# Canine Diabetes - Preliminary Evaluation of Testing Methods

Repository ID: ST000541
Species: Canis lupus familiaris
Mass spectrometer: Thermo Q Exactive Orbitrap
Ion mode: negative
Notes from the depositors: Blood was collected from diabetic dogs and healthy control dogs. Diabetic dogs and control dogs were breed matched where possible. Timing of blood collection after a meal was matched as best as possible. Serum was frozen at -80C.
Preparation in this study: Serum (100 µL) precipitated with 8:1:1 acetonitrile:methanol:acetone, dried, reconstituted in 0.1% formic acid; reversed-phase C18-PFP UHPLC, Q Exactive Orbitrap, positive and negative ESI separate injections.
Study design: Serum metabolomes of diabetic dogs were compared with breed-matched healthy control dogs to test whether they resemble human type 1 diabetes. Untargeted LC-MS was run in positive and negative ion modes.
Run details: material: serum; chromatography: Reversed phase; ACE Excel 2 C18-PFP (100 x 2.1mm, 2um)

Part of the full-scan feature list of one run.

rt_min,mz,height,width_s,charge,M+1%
0.67,619.657,1.4e5,2,-,-
0.67,370.823,1.3e5,2,-,-
0.67,172.831,1.3e5,1,-,-
0.67,774.584,1.3e5,1,-,-
0.67,585.663,1.2e5,2,-,-
0.67,486.740,1.2e5,2,-,-
0.67,830.541,1.1e5,1,-,-
0.67,428.781,9.9e4,2,-,-
0.67,557.682,8.2e4,1,-,-
0.67,648.637,5.9e5,2,1,23
0.67,592.675,4.2e5,3,-,-
0.67,350.811,3.8e5,2,-,-
0.67,408.770,3.3e5,2,-,-
0.67,822.513,2.5e5,2,-,-
0.67,158.978,2.2e5,1,-,-
0.67,824.509,2.0e5,2,-,-
0.67,810.482,2.0e5,2,-,-
0.67,613.643,1.9e5,1,-,-
0.67,606.654,1.8e5,2,-,-
0.67,661.574,1.6e5,2,-,-
0.67,614.642,1.6e5,2,-,-
0.67,673.601,1.5e5,1,-,-
0.67,468.725,1.5e5,2,-,-
0.67,692.550,1.4e5,1,-,-
0.67,213.086,1.2e5,2,-,-
0.67,697.564,1.2e5,2,-,-
0.67,671.604,8.8e4,1,-,-
0.68,628.579,6.6e5,2,1,39
0.68,638.608,6.6e5,2,1,24
0.68,804.455,6.5e5,2,-,-
0.68,524.687,6.0e5,2,-,-
0.68,518.698,4.6e5,2,-,-
0.68,636.613,4.2e5,2,1,49
0.68,576.658,4.2e5,2,-,-
0.68,812.483,3.8e5,2,-,-
0.68,698.565,3.7e5,2,-,-
0.68,458.697,3.6e5,2,-,-
0.68,584.644,3.4e5,2,-,-
0.68,599.599,2.2e5,2,-,-
0.68,657.560,2.1e5,2,-,-
